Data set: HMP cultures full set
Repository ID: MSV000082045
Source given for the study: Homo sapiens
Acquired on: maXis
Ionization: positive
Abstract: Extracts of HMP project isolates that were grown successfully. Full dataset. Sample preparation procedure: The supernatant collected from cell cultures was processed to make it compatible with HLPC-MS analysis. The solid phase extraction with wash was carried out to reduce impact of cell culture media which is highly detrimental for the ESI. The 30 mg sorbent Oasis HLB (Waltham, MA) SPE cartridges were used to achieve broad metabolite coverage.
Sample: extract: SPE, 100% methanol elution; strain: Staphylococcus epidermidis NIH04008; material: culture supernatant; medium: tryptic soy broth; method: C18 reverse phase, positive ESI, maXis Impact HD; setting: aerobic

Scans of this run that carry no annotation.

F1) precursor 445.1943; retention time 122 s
-----
84.0371 = 348
102.0487 = 587
130.0446 = 469
147.0716 = 1000
201.1191 = 249
219.1305 = 378
229.1157 = 394
245.1118 = 283
258.1085 = 290
299.1204 = 214
-----

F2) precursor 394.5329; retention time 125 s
-----
84.0369 = 521
86.0885 = 338
102.0486 = 487
110.0653 = 1000
130.0442 = 417
148.0551 = 755
178.1304 = 470
223.1544 = 392
245.1112 = 623
376.1905 = 362
-----

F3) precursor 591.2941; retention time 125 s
-----
84.0733 = 89
110.0661 = 292
129.0983 = 147
178.1308 = 158
223.1527 = 296
251.1499 = 96
332.1446 = 354
361.1999 = 82
474.2509 = 82
591.2933 = 1000
-----

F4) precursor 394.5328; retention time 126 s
-----
84.0372 = 486
84.0733 = 327
102.0489 = 352
110.0654 = 1000
130.0447 = 498
148.0572 = 750
178.1314 = 358
223.1533 = 444
245.1117 = 492
376.1907 = 500
-----

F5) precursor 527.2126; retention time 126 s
-----
183.1095 = 315
201.1206 = 1000
203.1010 = 570
229.1165 = 430
266.1494 = 282
288.1915 = 234
299.0999 = 351
312.1549 = 237
429.2345 = 807
527.2101 = 521
-----

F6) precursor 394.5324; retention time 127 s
-----
84.0368 = 527
84.0732 = 604
102.0488 = 548
110.0658 = 1000
130.0451 = 669
148.0560 = 759
178.1316 = 511
223.1541 = 547
245.1120 = 559
376.1906 = 385
-----

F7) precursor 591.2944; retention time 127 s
-----
110.0659 = 257
129.0974 = 74
178.1319 = 152
185.0894 = 62
223.1537 = 224
235.0902 = 64
251.1510 = 130
332.1454 = 379
474.2529 = 81
591.2950 = 1000
-----

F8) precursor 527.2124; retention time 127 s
-----
86.0892 = 788
126.0495 = 416
201.1210 = 802
203.1005 = 1000
229.1154 = 408
266.1491 = 288
288.1916 = 838
299.1035 = 352
429.2339 = 759
527.2109 = 589
-----

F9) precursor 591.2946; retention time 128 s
-----
110.0650 = 232
129.0971 = 99
178.1315 = 157
217.1166 = 148
223.1530 = 193
251.1472 = 151
332.1457 = 367
474.2502 = 93
588.3077 = 90
591.2937 = 1000
-----

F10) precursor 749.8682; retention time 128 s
-----
86.0892 = 91
129.0970 = 76
215.1376 = 1000
216.1406 = 91
243.1320 = 56
332.1449 = 56
455.2145 = 286
522.7645 = 273
523.2656 = 148
523.7693 = 51
-----

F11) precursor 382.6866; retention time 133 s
-----
102.0484 = 187
147.1084 = 258
167.0770 = 419
195.0744 = 276
196.0579 = 284
217.1327 = 222
244.1634 = 1000
259.0728 = 184
341.6826 = 395
350.6849 = 165
-----

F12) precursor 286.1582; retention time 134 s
-----
86.0895 = 776
87.0487 = 193
88.0314 = 267
102.0484 = 207
133.0578 = 187
197.1268 = 562
213.0853 = 750
215.1374 = 1000
230.1116 = 250
243.1342 = 966
-----

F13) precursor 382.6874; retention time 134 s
-----
84.0728 = 292
86.0895 = 293
110.0646 = 336
147.1096 = 247
167.0794 = 509
181.0951 = 236
195.0736 = 375
244.1631 = 1000
259.0720 = 350
341.6816 = 483
-----

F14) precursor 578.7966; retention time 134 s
-----
129.0972 = 115
139.0818 = 145
167.0782 = 110
209.0902 = 185
217.1161 = 737
226.1163 = 194
337.1505 = 71
519.2668 = 68
576.2875 = 72
578.7963 = 1000
-----

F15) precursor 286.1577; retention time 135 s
-----
84.0362 = 502
86.0885 = 624
88.0304 = 309
110.0650 = 371
197.1260 = 235
213.0841 = 460
215.1372 = 1000
216.1363 = 195
243.1307 = 921
245.1305 = 239
-----

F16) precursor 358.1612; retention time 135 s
-----
84.0365 = 288
86.0893 = 1000
88.0321 = 116
132.0970 = 608
181.0591 = 216
199.0679 = 96
201.1226 = 70
227.0638 = 143
247.1256 = 175
294.1535 = 70
-----

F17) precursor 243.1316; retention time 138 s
-----
84.0368 = 764
86.0884 = 811
120.0727 = 83
132.0974 = 787
152.1025 = 81
197.1255 = 1000
198.1232 = 75
217.1289 = 54
225.1172 = 54
243.1310 = 518
-----

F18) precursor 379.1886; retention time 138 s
-----
84.0356 = 273
86.0884 = 560
102.0493 = 357
120.0620 = 354
157.0932 = 1000
185.0906 = 525
199.1046 = 387
217.0799 = 241
227.1002 = 521
327.1636 = 357
-----

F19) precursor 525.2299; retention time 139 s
-----
86.0892 = 178
102.0476 = 52
110.0649 = 675
217.1161 = 197
227.1115 = 288
314.1681 = 53
436.1814 = 175
507.2194 = 63
523.2008 = 52
525.2297 = 1000
-----

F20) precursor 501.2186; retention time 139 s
-----
84.0369 = 680
86.0895 = 516
102.0485 = 1000
130.0456 = 323
148.0560 = 709
197.1250 = 809
225.1204 = 689
259.0917 = 926
277.1010 = 437
354.1645 = 385
-----

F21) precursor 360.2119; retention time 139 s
-----
86.0890 = 1000
102.0484 = 294
201.1207 = 510
215.1350 = 506
217.1309 = 223
229.1159 = 660
243.1329 = 472
245.1246 = 258
247.1225 = 327
261.1418 = 207
-----

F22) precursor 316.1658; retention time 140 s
-----
86.0891 = 101
104.0467 = 156
112.0809 = 155
183.1216 = 136
188.0910 = 264
200.1498 = 117
213.0841 = 88
229.1545 = 423
272.1348 = 1000
273.1383 = 119
-----

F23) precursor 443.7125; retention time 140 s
-----
84.0368 = 714
86.0894 = 1000
102.0489 = 571
110.0661 = 471
199.0700 = 372
203.1001 = 640
217.0789 = 542
324.1549 = 427
326.6675 = 433
327.1642 = 596
-----

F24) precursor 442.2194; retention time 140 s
-----
84.0373 = 684
86.0894 = 858
102.0485 = 772
110.0654 = 595
116.0649 = 636
126.0494 = 478
203.1015 = 1000
217.0804 = 742
326.6695 = 480
327.1629 = 634
-----

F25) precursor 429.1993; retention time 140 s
-----
84.0373 = 175
86.0894 = 494
88.0317 = 268
90.0479 = 143
187.0684 = 175
197.1264 = 586
205.0798 = 1000
225.1232 = 381
300.1891 = 139
340.1498 = 534
-----

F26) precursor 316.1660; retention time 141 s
-----
86.0904 = 191
130.0470 = 173
147.0737 = 138
157.1020 = 149
183.1205 = 289
200.1502 = 297
213.0886 = 167
229.1562 = 353
272.1351 = 1000
273.1398 = 234
-----

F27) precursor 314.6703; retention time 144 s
-----
86.0896 = 1000
102.0494 = 221
127.0819 = 334
132.0976 = 360
157.1299 = 204
186.1221 = 390
197.1257 = 321
201.1224 = 577
214.1176 = 237
284.1259 = 531
-----

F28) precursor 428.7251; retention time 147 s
-----
86.0891 = 411
127.0812 = 292
141.0975 = 232
148.0565 = 833
155.0776 = 645
186.1211 = 1000
214.1160 = 281
247.1128 = 251
284.1245 = 860
397.2081 = 609
-----

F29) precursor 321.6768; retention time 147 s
-----
84.0354 = 154
86.0890 = 627
98.0517 = 94
102.0458 = 120
115.0802 = 290
118.0810 = 120
143.1135 = 1000
171.1104 = 244
198.1228 = 178
226.1175 = 489
-----

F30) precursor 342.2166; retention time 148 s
-----
86.0835 = 107
132.0880 = 19
183.1342 = 77
211.1281 = 109
229.1381 = 1000
230.1411 = 113
231.1436 = 12
342.2161 = 223
-----

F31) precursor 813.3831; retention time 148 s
-----
183.1347 = 564
211.1284 = 396
217.1030 = 529
230.0952 = 166
312.1716 = 347
318.1437 = 222
528.2696 = 644
529.2695 = 185
597.2870 = 623
813.3816 = 1000
-----

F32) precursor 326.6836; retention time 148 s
-----
86.0837 = 354
130.0362 = 141
147.0637 = 193
169.1194 = 230
185.1497 = 492
197.1133 = 132
213.1442 = 237
227.0849 = 150
244.1116 = 1000
310.1916 = 136
-----

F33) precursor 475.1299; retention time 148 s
-----
104.0259 = 13
153.0320 = 12
159.0240 = 13
171.0398 = 74
183.1100 = 12
219.0353 = 120
229.1084 = 1000
230.1109 = 112
247.0255 = 42
344.0591 = 15
-----

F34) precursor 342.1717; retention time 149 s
-----
86.0728 = 129
126.0244 = 24
132.0708 = 23
183.1089 = 132
185.1232 = 23
211.1000 = 150
229.1087 = 1000
230.1134 = 125
245.1328 = 35
342.1698 = 285
-----

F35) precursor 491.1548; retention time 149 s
-----
86.0726 = 69
136.0442 = 85
201.0809 = 80
211.1011 = 95
229.0713 = 97
263.0861 = 1000
264.0910 = 134
279.0781 = 81
374.1334 = 63
489.1750 = 129
-----

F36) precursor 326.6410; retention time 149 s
-----
86.0722 = 507
128.0768 = 216
147.0445 = 320
169.0974 = 332
185.1254 = 429
197.0888 = 223
213.1172 = 278
227.0551 = 177
244.0804 = 1000
245.0835 = 194
-----

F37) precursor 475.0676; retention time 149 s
-----
104.0126 = 18
153.0104 = 15
159.0030 = 17
171.0178 = 106
183.0853 = 15
219.0058 = 121
229.0782 = 1000
230.0809 = 90
246.9933 = 37
344.0133 = 13
-----

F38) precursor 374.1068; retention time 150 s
-----
86.0610 = 735
102.0150 = 93
132.0540 = 97
197.0624 = 135
215.0668 = 560
216.0705 = 61
243.0525 = 1000
244.0538 = 138
261.0585 = 140
374.1076 = 42
-----

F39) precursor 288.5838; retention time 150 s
-----
86.0612 = 289
110.0294 = 1000
111.0316 = 61
116.0267 = 713
117.0305 = 52
161.0535 = 56
178.0729 = 220
223.0803 = 369
251.0661 = 427
252.0733 = 71
-----

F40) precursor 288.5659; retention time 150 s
-----
86.0558 = 188
110.0223 = 1000
111.0267 = 76
116.0202 = 696
138.0072 = 55
161.0433 = 72
178.0621 = 244
223.0677 = 254
251.0504 = 312
252.0488 = 42
-----

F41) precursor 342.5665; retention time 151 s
-----
86.0558 = 967
118.0350 = 228
133.0045 = 248
185.0899 = 206
197.0472 = 249
213.0014 = 500
215.0536 = 440
229.0642 = 436
230.0224 = 554
243.0378 = 1000
-----

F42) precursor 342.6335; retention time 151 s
-----
84.0214 = 188
86.0724 = 1000
118.0578 = 513
133.0316 = 151
197.0869 = 598
213.0441 = 311
215.0936 = 442
229.1076 = 293
230.0667 = 378
243.0855 = 668
-----

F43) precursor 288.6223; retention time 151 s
-----
86.0732 = 286
110.0433 = 1000
116.0424 = 841
130.0361 = 63
138.0308 = 63
161.0719 = 69
178.0948 = 105
223.0779 = 46
223.1132 = 298
251.0995 = 260
-----

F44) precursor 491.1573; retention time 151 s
-----
120.0521 = 130
136.0443 = 222
217.0891 = 135
227.0569 = 106
229.0730 = 141
229.1083 = 1000
245.0788 = 153
344.1141 = 377
374.0986 = 118
491.1539 = 611
-----

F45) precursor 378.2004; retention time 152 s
-----
86.0890 = 1000
125.0651 = 158
157.0579 = 304
167.0777 = 271
175.0676 = 283
184.1086 = 228
212.1011 = 895
229.1510 = 810
309.1401 = 180
316.1476 = 212
-----

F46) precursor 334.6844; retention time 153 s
-----
86.0889 = 368
125.0654 = 101
141.0980 = 110
156.0994 = 174
167.0779 = 151
184.1050 = 157
201.1210 = 1000
202.1234 = 87
212.1004 = 543
229.1530 = 498
-----

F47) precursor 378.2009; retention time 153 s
-----
84.0361 = 396
86.0881 = 1000
118.0782 = 290
157.0587 = 303
167.0768 = 205
184.1060 = 199
212.1019 = 434
226.1196 = 298
229.1583 = 441
309.1483 = 218
-----

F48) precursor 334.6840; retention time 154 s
-----
86.0885 = 349
141.0982 = 108
156.0977 = 139
167.0773 = 149
184.1016 = 149
201.1212 = 1000
202.1258 = 108
212.1006 = 513
229.1186 = 106
229.1529 = 428
-----

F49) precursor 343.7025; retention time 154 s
-----
84.0368 = 257
86.0886 = 739
118.0814 = 254
132.0967 = 934
142.0922 = 426
169.1049 = 183
183.1093 = 913
214.1263 = 289
229.1525 = 1000
230.1535 = 174
-----

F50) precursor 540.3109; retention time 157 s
-----
86.0888 = 258
120.0779 = 105
155.1120 = 202
183.1480 = 205
200.1387 = 409
215.1381 = 1000
216.1452 = 100
228.1332 = 176
308.1975 = 177
391.2330 = 104
-----

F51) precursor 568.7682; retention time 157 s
-----
169.1303 = 567
186.1217 = 1000
214.1177 = 471
230.1130 = 363
284.1249 = 338
328.2243 = 895
338.1364 = 428
409.2101 = 429
413.2229 = 465
437.2043 = 432
-----

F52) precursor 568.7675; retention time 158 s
-----
169.1316 = 278
186.1221 = 1000
201.1217 = 329
214.1175 = 424
230.1131 = 829
284.1243 = 437
328.2236 = 435
338.1353 = 282
413.2216 = 666
413.7255 = 316
-----

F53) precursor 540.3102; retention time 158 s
-----
86.0884 = 305
155.0816 = 100
155.1117 = 114
183.1117 = 126
183.1465 = 130
195.0806 = 101
200.1366 = 450
201.1223 = 160
215.1393 = 1000
228.1340 = 159
-----

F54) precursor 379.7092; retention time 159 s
-----
102.0489 = 477
118.0805 = 1000
120.0755 = 376
143.1128 = 565
217.1337 = 617
227.1021 = 444
229.1137 = 443
245.1281 = 672
268.1650 = 461
344.1824 = 579
-----

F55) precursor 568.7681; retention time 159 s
-----
86.0894 = 432
141.1019 = 314
155.0764 = 478
169.1302 = 366
186.1211 = 1000
230.1100 = 633
284.1249 = 516
312.1533 = 323
413.2243 = 630
413.7251 = 357
-----

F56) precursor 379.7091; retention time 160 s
-----
118.0809 = 1000
120.0789 = 265
143.1120 = 374
171.1081 = 432
217.1343 = 745
227.1011 = 507
229.1183 = 562
268.1658 = 427
326.1687 = 308
344.1805 = 310
-----

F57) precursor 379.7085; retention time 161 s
-----
84.0389 = 266
116.0669 = 197
118.0823 = 197
183.0727 = 227
245.1250 = 350
247.0999 = 192
268.1650 = 251
326.1781 = 202
344.1813 = 305
378.2040 = 1000
-----

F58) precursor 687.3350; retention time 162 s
-----
120.0763 = 203
129.0599 = 160
157.0931 = 153
212.1001 = 266
217.0807 = 459
229.1548 = 1000
230.1145 = 230
288.1189 = 139
312.1933 = 319
440.2499 = 427
-----

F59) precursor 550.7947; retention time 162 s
-----
136.0699 = 258
155.0769 = 172
183.1454 = 90
217.1316 = 107
230.1122 = 1000
231.1152 = 109
235.1422 = 167
263.1402 = 98
337.2237 = 96
365.2195 = 141
-----

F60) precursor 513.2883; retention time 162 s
-----
86.0897 = 84
120.0760 = 150
126.0507 = 95
171.1465 = 285
199.1421 = 153
217.1332 = 135
229.1523 = 141
245.1129 = 1000
342.1809 = 113
455.2625 = 115
-----
